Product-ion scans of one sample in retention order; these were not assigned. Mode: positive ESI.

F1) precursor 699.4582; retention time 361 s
[166.0931 [51] / 167.1051 [61] / 183.0799 [52] / 199.1247 [100] / 239.0430 [46] / 254.1227 [55] / 261.1533 [46] / 264.2401 [46] / 292.1265 [60] / 309.1677 [60] / 346.4047 [49] / 359.1466 [54] / 371.1587 [79] / 372.1571 [54] / 389.1819 [47] / 510.1902 [84] / 512.3231 [59] / 555.3201 [56] / 584.2045 [67] / 648.9067 [51] / 653.2382 [54] / 661.3813 [78] / 682.4225 [48] / 695.4080 [49] / 696.3214 [49] / 696.4948 [61] / 697.4247 [63] / 697.4700 [60]]

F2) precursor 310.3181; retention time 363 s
[106.0485 [55] / 107.0510 [52] / 109.1054 [39] / 122.0705 [65] / 126.9827 [65] / 128.0546 [58] / 179.0845 [21] / 184.9969 [52] / 185.0357 [55] / 191.1511 [71] / 193.1650 [52] / 227.0765 [60] / 235.1023 [45] / 237.0930 [42] / 241.0810 [52] / 245.1935 [71] / 251.1997 [45] / 254.0813 [49] / 257.1262 [75] / 258.8587 [36] / 264.1688 [55] / 271.1394 [100] / 280.3492 [22] / 291.1475 [83] / 292.1977 [66] / 292.2930 [43]]

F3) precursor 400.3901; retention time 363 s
[127.8385 [51] / 207.0158 [58] / 219.1518 [45] / 244.2306 [54] / 274.1494 [63] / 283.2647 [100] / 284.2614 [58] / 288.1771 [35] / 294.1809 [46] / 299.1718 [41] / 307.7903 [38] / 313.3139 [34] / 319.1780 [34] / 336.1219 [57] / 338.3402 [45] / 339.3388 [58] / 342.2942 [53] / 349.1285 [40] / 357.1616 [89] / 358.1326 [44] / 358.1589 [43] / 366.2070 [40] / 377.1916 [38] / 380.1153 [53] / 382.3819 [58] / 397.1689 [47] / 398.2762 [63] / 398.3108 [40]]

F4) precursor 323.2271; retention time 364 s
[108.0872 [48] / 154.8238 [58] / 159.9794 [35] / 236.1074 [41] / 263.1962 [60] / 263.2317 [55] / 265.1337 [41] / 266.1587 [45] / 271.1526 [65] / 275.0762 [25] / 278.8253 [17] / 285.2858 [10] / 297.1822 [57] / 320.6803 [31] / 321.1438 [70] / 321.1962 [92] / 321.2383 [100]]

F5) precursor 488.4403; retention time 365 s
[148.1229 [63] / 197.8845 [59] / 209.0884 [67] / 229.1927 [67] / 238.0102 [55] / 261.1436 [60] / 265.1337 [57] / 267.2181 [52] / 273.9881 [60] / 275.9483 [68] / 279.1610 [79] / 287.1342 [52] / 289.2254 [53] / 305.1774 [49] / 317.1477 [64] / 325.1792 [68] / 371.7463 [65] / 383.1399 [59] / 415.8539 [92] / 425.1830 [52] / 432.0429 [52] / 436.8130 [65] / 437.1958 [57] / 451.2764 [59] / 451.3314 [59] / 475.7738 [69] / 484.4688 [53] / 486.3679 [100]]

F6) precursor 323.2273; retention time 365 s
[79.0815 [8] / 85.9440 [67] / 141.1349 [59] / 153.1249 [63] / 177.1273 [60] / 182.8945 [12] / 185.1135 [52] / 189.0960 [68] / 201.1284 [49] / 236.8665 [81] / 241.1615 [49] / 267.0817 [84] / 277.2161 [53] / 278.1645 [19] / 285.2773 [59] / 298.0995 [58] / 303.1645 [100] / 304.1563 [66] / 304.2327 [53] / 307.2601 [62] / 321.2386 [59]]

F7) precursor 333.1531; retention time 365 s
[121.9233 [60] / 204.1085 [48] / 239.7821 [11] / 251.1368 [42] / 267.1988 [98] / 274.9642 [42] / 279.0115 [52] / 283.9128 [35] / 290.1638 [42] / 295.1548 [52] / 295.2677 [38] / 297.0177 [48] / 297.8964 [35] / 298.1369 [57] / 303.1194 [44] / 313.1944 [55] / 313.6736 [27] / 314.2014 [35] / 317.1372 [31] / 326.8323 [33] / 329.1173 [61] / 331.1888 [100] / 331.2173 [48]]

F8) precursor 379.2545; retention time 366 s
[84.0433 [38] / 136.9207 [41] / 143.1065 [38] / 192.2203 [34] / 200.0883 [36] / 208.1601 [50] / 219.1019 [39] / 240.0071 [57] / 251.1810 [55] / 285.1784 [33] / 289.0733 [37] / 305.1532 [41] / 320.2245 [19] / 321.2545 [46] / 322.2326 [46] / 329.2112 [41] / 336.1880 [56] / 336.6916 [39] / 339.1830 [43] / 358.6998 [44] / 363.3301 [44] / 367.2134 [45] / 376.0526 [38] / 377.2160 [100] / 377.3079 [20]]

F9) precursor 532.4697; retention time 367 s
[134.0921 [68] / 140.0400 [57] / 157.0630 [66] / 177.1140 [71] / 178.0820 [55] / 193.0130 [54] / 223.0938 [59] / 225.1120 [51] / 235.1727 [60] / 261.9837 [54] / 264.1593 [59] / 284.2281 [60] / 294.3177 [59] / 320.3420 [61] / 338.3431 [100] / 351.1322 [55] / 365.1493 [54] / 367.2363 [73] / 371.1558 [63] / 375.1963 [61] / 428.3900 [49] / 442.2204 [50] / 443.5229 [52] / 460.1642 [51] / 485.2271 [59] / 487.1404 [54] / 529.2582 [50] / 529.3177 [90]]

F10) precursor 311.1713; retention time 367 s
[95.0434 [18] / 95.0880 [11] / 99.0841 [39] / 135.0448 [100] / 141.0073 [21] / 143.0898 [30] / 161.0979 [34] / 161.1344 [34] / 165.0892 [21] / 177.1299 [31] / 178.9276 [4] / 205.1903 [9] / 209.0166 [24] / 211.0297 [26] / 214.0266 [19] / 245.1866 [14] / 249.1852 [28] / 253.1497 [23] / 277.2193 [23] / 289.7097 [4] / 291.1919 [29] / 309.1677 [21] / 309.2517 [34] / 311.1699 [30]]

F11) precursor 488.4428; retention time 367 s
[119.0834 [73] / 124.0819 [78] / 130.9945 [77] / 135.1149 [77] / 147.0978 [60] / 177.0663 [62] / 221.1155 [71] / 252.7414 [58] / 255.0055 [67] / 275.2035 [74] / 294.2187 [58] / 313.2754 [58] / 318.1800 [62] / 329.1823 [64] / 346.1603 [59] / 355.1798 [75] / 365.0923 [67] / 366.1502 [59] / 371.4088 [58] / 406.1671 [100] / 424.1780 [97] / 427.2909 [96] / 431.1666 [70] / 444.1895 [66] / 469.0608 [84] / 470.3590 [59] / 485.7928 [84] / 486.3105 [64]]

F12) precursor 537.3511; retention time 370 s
[95.0511 [56] / 151.1096 [48] / 155.1111 [59] / 160.1305 [51] / 173.1072 [64] / 199.1266 [80] / 236.1623 [60] / 239.0951 [49] / 277.1462 [71] / 287.0801 [49] / 289.1847 [55] / 316.9917 [55] / 327.2135 [46] / 351.2140 [67] / 366.1347 [50] / 383.2685 [64] / 385.2034 [66] / 412.7064 [62] / 431.2985 [54] / 451.3312 [46] / 470.3328 [54] / 473.1683 [45] / 521.7759 [61] / 522.3671 [60] / 534.4440 [45] / 535.3119 [100] / 535.3269 [56] / 535.3830 [55]]

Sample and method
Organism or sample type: Homo sapiens
Mass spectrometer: maXis
Sample: extract: ethanol-water (1:1); method: electrospray ionization (positive), C18 reverse phase, maXis Impact; material: skin swab; clinical group: healthy
Study: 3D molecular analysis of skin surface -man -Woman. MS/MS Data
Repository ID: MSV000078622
